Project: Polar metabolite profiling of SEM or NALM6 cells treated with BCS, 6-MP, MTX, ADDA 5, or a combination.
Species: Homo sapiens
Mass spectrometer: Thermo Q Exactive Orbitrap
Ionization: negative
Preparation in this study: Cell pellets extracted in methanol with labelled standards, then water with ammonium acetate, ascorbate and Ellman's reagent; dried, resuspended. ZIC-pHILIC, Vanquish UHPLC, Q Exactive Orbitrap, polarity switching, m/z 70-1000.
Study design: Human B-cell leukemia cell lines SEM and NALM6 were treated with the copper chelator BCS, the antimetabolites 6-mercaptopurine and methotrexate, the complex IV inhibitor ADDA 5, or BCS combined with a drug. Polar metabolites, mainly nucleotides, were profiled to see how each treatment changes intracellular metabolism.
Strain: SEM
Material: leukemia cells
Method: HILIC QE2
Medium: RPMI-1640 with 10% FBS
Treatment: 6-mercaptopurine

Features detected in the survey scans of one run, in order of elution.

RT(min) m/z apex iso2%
12.29 402.995 7.0e5 5
12.29 362.085 7.0e5 -
12.29 442.018 3.2e5 -
12.29 460.052 2.2e5 -
12.29 111.021 2.2e5 -
12.29 611.114 2.0e5 -
12.29 98.956 1.9e5 -
12.32 186.005 5.9e5 -
12.32 174.042 2.2e5 -
12.34 123.010 1.5e6 -
12.34 216.910 3.5e5 -
12.34 440.049 2.9e5 -
12.34 415.956 2.8e5 -
12.34 463.004 1.9e5 -
12.34 492.933 1.7e5 -
12.37 124.018 2.1e6 -
12.37 216.016 2.0e6 -
12.37 365.037 3.6e5 -
12.37 318.047 2.6e5 -
12.37 199.009 1.9e5 -
12.37 316.031 1.7e5 -
12.39 305.063 2.8e5 -
12.39 438.034 1.7e5 -
12.39 125.026 9.3e5 -
12.39 290.968 7.2e5 -
12.44 244.047 4.4e5 -
12.44 111.010 1.3e6 -
12.47 422.039 2.3e5 -
12.49 163.026 2.3e6 -
12.49 289.068 1.6e5 -
12.52 101.025 1.1e6 -
12.52 338.989 3.8e5 -
12.52 604.071 2.1e5 -
12.52 360.069 2.0e5 -
12.54 310.989 2.7e5 -
12.54 363.018 6.0e5 6
12.54 333.047 1.8e5 -
12.59 477.100 2.7e5 -
12.59 402.012 2.1e5 -
12.59 219.015 2.0e5 -
12.61 481.978 1.6e6 -
12.62 122.993 8.8e5 -
12.62 251.470 5.2e5 -
12.62 201.041 2.5e5 -
12.62 359.026 1.7e5 -
12.64 421.063 4.5e5 -
12.64 503.946 4.0e5 -
12.64 482.981 1.9e5 -
12.67 247.010 5.4e5 -
12.67 449.058 3.0e5 -
12.69 382.063 6.0e5 -
12.69 335.062 1.1e6 -
12.69 381.049 1.0e6 -
12.69 363.038 3.1e5 -
12.69 344.977 2.9e5 -
12.69 184.026 1.9e5 -
12.69 165.021 1.7e5 -
12.72 108.005 1.7e6 -
12.72 87.009 6.8e5 -
12.72 337.042 5.1e5 -
12.72 360.058 3.4e5 -
12.72 274.057 3.2e5 -
12.72 380.053 2.7e5 -
12.72 153.988 1.7e5 -
12.74 304.079 4.5e5 -
12.74 140.037 2.7e5 -
12.74 166.016 2.6e5 -
12.74 197.970 2.5e5 -
12.74 330.047 2.3e5 -
12.77 110.992 2.1e6 -
12.77 378.028 1.5e6 4
12.77 197.972 3.8e5 -
12.77 286.068 2.4e5 -
12.77 152.999 1.7e5 -
12.77 96.004 1.7e5 -
12.79 108.005 2.1e6 8
12.79 197.978 1.8e6 -
12.79 198.060 9.4e5 -
12.79 135.988 9.1e5 -
12.79 197.975 6.2e5 -
12.79 390.068 4.6e5 -
12.79 125.008 3.0e5 -
12.81 418.963 3.2e5 -
12.82 151.995 2.2e6 -
12.82 136.995 6.7e5 -
12.82 107.992 6.2e5 -
12.82 138.987 6.1e5 -
12.82 125.996 6.0e5 -
12.82 167.990 2.4e5 -
12.82 166.055 1.8e5 -
12.82 378.048 1.7e5 -
12.82 123.988 1.6e5 -
12.84 197.997 1.6e6 -
12.84 461.058 1.2e6 -
12.84 319.031 8.9e5 1
12.84 197.914 8.7e5 -
12.84 125.004 7.6e5 -
12.84 219.969 5.9e5 -
12.84 168.985 5.3e5 -
12.84 226.019 3.6e5 -
12.84 267.072 3.3e5 -
12.84 153.947 3.2e5 -
12.84 458.903 2.9e5 -
12.84 139.995 2.8e5 -
12.84 291.036 2.0e5 -
12.84 307.031 1.7e5 -
12.86 339.057 5.6e5 -
12.87 197.995 1.2e6 -
12.87 198.063 6.0e5 -
12.87 154.005 5.7e5 -
12.87 154.003 4.5e5 -
12.87 287.041 3.2e5 -
12.87 154.050 2.4e5 -
12.87 154.995 2.3e5 -
12.87 126.987 1.8e5 -
12.89 94.981 2.7e6 -
12.89 259.046 2.4e5 -
12.89 233.031 1.8e5 -
12.92 153.992 3.5e5 -
12.92 251.041 2.6e5 -
12.92 372.058 1.9e5 -
12.94 169.993 1.3e6 -
12.94 349.042 3.4e5 -
12.94 128.000 3.4e5 -
12.94 117.021 2.7e5 -
12.94 236.998 2.3e5 -
13.00 260.041 1.9e5 -
13.02 516.966 2.0e5 -
13.07 129.021 1.0e6 -
13.07 304.031 2.1e5 -
13.09 427.054 3.2e5 -
13.10 236.933 1.9e5 -
13.12 256.955 7.6e5 -
13.12 138.966 3.6e5 -
13.17 337.042 1.3e6 -
13.17 87.009 6.9e5 -
13.17 172.026 6.8e5 -
13.17 221.031 2.1e5 -
13.20 278.980 2.0e5 -
13.22 271.473 1.7e5 -
13.27 521.984 1.0e6 3
13.27 543.952 5.7e5 18
13.27 579.028 2.8e5 5
13.32 141.021 9.8e5 -
13.32 312.036 4.8e5 -
13.37 219.015 7.6e5 -
13.42 379.012 1.3e6 5
13.42 345.058 7.1e5 -
13.45 400.994 1.8e5 -
13.48 349.042 2.6e5 -
13.48 289.020 1.9e5 -
13.50 159.031 1.9e5 -
13.53 169.015 1.7e5 -
13.57 303.036 1.7e5 -
13.58 245.031 1.7e5 -
13.60 173.010 3.4e5 -
13.63 205.000 2.0e5 -
13.63 187.967 1.7e5 -
13.63 229.959 1.7e5 -
13.67 259.010 1.7e5 -
13.68 337.042 1.0e6 -
13.68 199.009 4.3e5 -
13.73 215.998 1.7e5 -
13.83 394.063 3.5e5 -
13.98 345.058 6.4e5 5
13.99 319.031 3.5e5 -
14.01 373.042 4.0e5 -
14.01 418.030 4.0e5 -
14.03 240.052 2.1e6 1
14.03 313.004 1.6e5 -
14.04 342.045 1.2e6 3
14.04 110.026 7.9e5 -
14.04 128.037 6.8e5 -
14.04 216.052 5.1e5 -
14.04 663.117 3.1e5 8
14.04 159.529 3.0e5 -
14.04 284.041 2.8e5 -
14.04 172.063 2.3e5 -
14.04 440.011 2.3e5 -
14.04 196.062 1.8e5 -
14.06 335.062 8.2e5 3
14.06 364.027 2.6e5 -
14.06 165.021 2.1e5 -
14.06 435.079 1.7e5 -
14.06 146.047 1.7e5 -
14.06 213.041 1.6e5 -
14.11 273.062 5.6e5 1
14.16 217.036 2.1e5 -
14.18 275.041 2.5e5 -
14.52 336.058 1.6e5 -
14.55 185.988 2.4e5 -
14.57 347.026 1.3e6 3
14.78 131.084 1.3e6 -
14.78 195.087 3.7e5 -
14.80 138.095 3.7e5 -
14.83 183.114 1.1e6 -
14.83 178.061 3.1e5 -
14.83 174.109 1.9e5 -
14.93 116.930 8.1e5 -
14.95 519.050 3.1e5 9
14.98 194.907 4.3e5 -
14.98 229.977 2.8e5 -
15.08 254.982 3.1e5 6
15.39 170.011 5.6e5 -
15.44 214.000 1.1e6 -
15.73 390.032 1.8e5 -
15.85 426.955 2.2e5 -
15.86 378.988 8.0e5 4
15.91 322.981 2.3e5 -
15.93 94.981 2.3e6 -
15.93 432.942 2.5e5 7
15.93 366.971 2.5e5 -
15.96 168.985 1.9e5 -
16.19 335.008 2.6e5 -
16.19 141.003 2.6e5 -
16.29 145.016 5.5e5 -
16.58 363.977 8.6e5 5
16.63 94.981 2.1e6 -
16.68 128.037 4.0e5 -
16.79 128.037 3.8e5 -
16.79 381.988 1.7e5 6
17.02 172.959 2.9e5 -
17.02 154.949 2.0e5 -
17.15 80.965 5.6e5 -
17.23 80.965 5.4e5 -
17.38 128.037 4.1e5 -
17.38 127.005 2.4e5 -
17.54 94.981 2.0e6 -
17.61 118.943 2.9e5 -
17.87 94.981 1.9e6 -
18.03 158.936 1.7e5 -
18.05 128.037 3.7e5 -
18.16 94.993 1.9e5 -
18.24 180.959 1.7e5 -
18.24 246.930 1.7e5 -
18.42 127.005 2.4e5 -
18.44 135.031 6.7e5 -
18.49 127.005 2.5e5 -
18.49 115.078 1.8e5 -
18.54 365.993 2.4e5 -
18.54 122.974 2.1e5 -
18.56 228.941 3.6e5 -
18.56 229.025 2.3e5 -
18.59 122.964 2.7e5 -
18.59 228.947 2.0e5 -
18.61 162.970 3.0e5 -
18.64 162.954 8.0e5 -
18.64 162.906 4.3e5 -
18.64 127.005 2.5e5 -
18.64 188.931 2.4e5 -
18.64 98.025 2.0e5 -
18.64 122.933 1.8e5 -
18.66 246.898 1.3e6 -
18.66 392.855 8.5e5 -
18.66 458.827 5.5e5 -
18.66 288.887 4.9e5 -
18.66 182.924 3.9e5 -
18.66 484.851 3.0e5 -
18.66 122.973 3.0e5 -
18.66 772.749 2.9e5 -
18.66 228.917 2.4e5 -
18.66 156.956 2.3e5 -
18.66 140.935 2.2e5 -
18.66 79.865 2.0e5 -
18.66 167.962 1.6e5 -
18.68 348.388 2.1e6 -
18.68 96.988 2.1e6 -
18.68 402.872 1.4e6 -
18.68 686.780 4.5e5 -
18.68 162.951 3.2e5 -
18.68 420.864 2.2e5 -
18.68 951.193 2.2e5 -
18.68 481.888 2.1e5 -
18.68 294.881 1.7e5 -
18.70 243.979 2.1e5 -
18.71 897.707 1.3e6 -
18.71 180.927 1.1e6 -
18.71 190.956 7.6e5 -
18.71 163.016 4.6e5 -
18.71 244.963 4.5e5 -
18.71 294.886 4.2e5 -
18.71 873.382 3.9e5 -
18.71 294.890 3.3e5 -
18.71 580.814 2.9e5 -
18.71 620.814 2.5e5 -
18.71 648.119 2.4e5 -
18.71 440.829 2.3e5 -
18.71 400.833 1.9e5 -
18.71 182.990 1.8e5 -
18.71 123.005 1.8e5 -
18.71 85.752 1.7e5 -
18.71 838.396 1.7e5 -
18.73 140.979 2.7e6 -
18.73 453.850 2.0e6 -
18.73 206.951 1.9e6 -
18.73 230.936 1.8e6 -
18.73 877.712 1.4e6 -
18.73 507.836 1.3e6 -
18.73 864.722 1.2e6 -
18.73 269.928 9.7e5 -
18.73 931.696 7.2e5 -
18.73 845.229 3.9e5 -
18.73 248.895 3.8e5 -
18.73 79.865 2.6e5 -
18.73 246.943 2.5e5 -
18.73 315.402 2.5e5 -
18.73 103.414 2.4e5 -
18.73 124.003 2.3e5 -
18.73 165.974 1.8e5 -
18.73 70.313 1.6e5 -
18.75 294.921 4.4e5 -
18.75 498.819 2.8e5 -
18.75 527.330 2.1e5 -
18.75 460.823 1.9e5 -
18.75 294.768 1.7e5 -
18.76 652.791 2.6e6 -
18.76 295.907 2.2e6 -
18.76 312.914 2.1e6 -
18.76 844.726 1.9e6 -
18.76 309.951 1.1e6 -
18.76 970.687 9.5e5 -
18.76 547.828 8.9e5 -
18.76 295.405 7.9e5 -
18.76 719.265 6.9e5 -
18.76 802.740 6.8e5 -
18.76 686.280 6.3e5 -
18.76 362.891 5.3e5 -
18.76 683.443 5.0e5 -
18.76 185.977 4.4e5 -
18.76 898.209 3.3e5 -
18.76 394.852 3.2e5 -
18.76 225.969 2.6e5 -
18.76 99.006 2.6e5 -
18.76 163.995 2.3e5 -
18.76 315.902 2.1e5 -
18.76 564.792 2.0e5 -
18.76 984.178 2.0e5 -
18.78 286.890 1.3e6 -
18.78 579.812 2.7e6 -
18.78 401.370 2.3e6 -
18.78 791.743 2.2e6 -
18.78 416.900 1.6e6 -
18.78 908.711 1.2e6 -
18.78 144.977 9.4e5 -
18.78 613.301 8.0e5 -
18.78 983.677 7.8e5 -
18.78 171.962 7.6e5 -
18.78 256.927 7.5e5 -
18.78 560.317 7.4e5 -
18.78 739.261 7.2e5 -
18.78 772.249 6.1e5 -
18.78 270.929 5.8e5 -
18.78 580.313 5.6e5 -
18.78 91.639 5.3e5 -
18.78 220.919 5.1e5 -
18.78 354.860 4.4e5 -
18.78 932.698 3.9e5 -
18.78 454.351 3.8e5 -
18.78 449.861 3.8e5 -
18.78 375.923 3.1e5 -
18.78 692.785 2.7e5 -
18.78 226.019 2.4e5 -
18.78 91.638 1.9e5 -
18.78 574.821 1.9e5 -
18.78 73.978 1.9e5 -
18.78 293.920 1.8e5 -
18.78 150.964 1.8e5 -
18.78 401.081 1.7e5 -
18.80 314.900 2.9e6 -
18.81 270.942 2.7e6 -
18.81 310.935 2.3e6 -
18.81 368.384 1.9e6 -
18.81 376.907 1.8e6 -
18.81 269.958 1.6e6 -
18.81 277.925 1.5e6 -
18.81 348.888 1.4e6 -
18.81 758.757 1.4e6 -
18.81 82.975 1.3e6 -
18.81 480.853 1.2e6 -
18.81 482.871 1.1e6 -
18.81 352.863 9.5e5 -
18.81 296.908 9.0e5 -
18.81 162.967 8.8e5 -
18.81 343.897 7.9e5 -
18.81 666.282 7.2e5 -
18.81 653.797 6.9e5 -
18.81 633.297 5.7e5 -
18.81 825.230 5.3e5 -
18.81 792.245 5.1e5 -
18.81 588.836 4.9e5 -
18.81 789.407 4.9e5 -
18.81 754.086 4.7e5 -
18.81 767.417 4.2e5 -
18.81 732.094 4.2e5 -
18.81 696.773 3.2e5 -
18.81 468.855 3.1e5 -
18.81 335.398 2.9e5 -
18.81 82.973 2.8e5 -
18.81 122.964 2.6e5 -
18.81 489.853 2.6e5 -
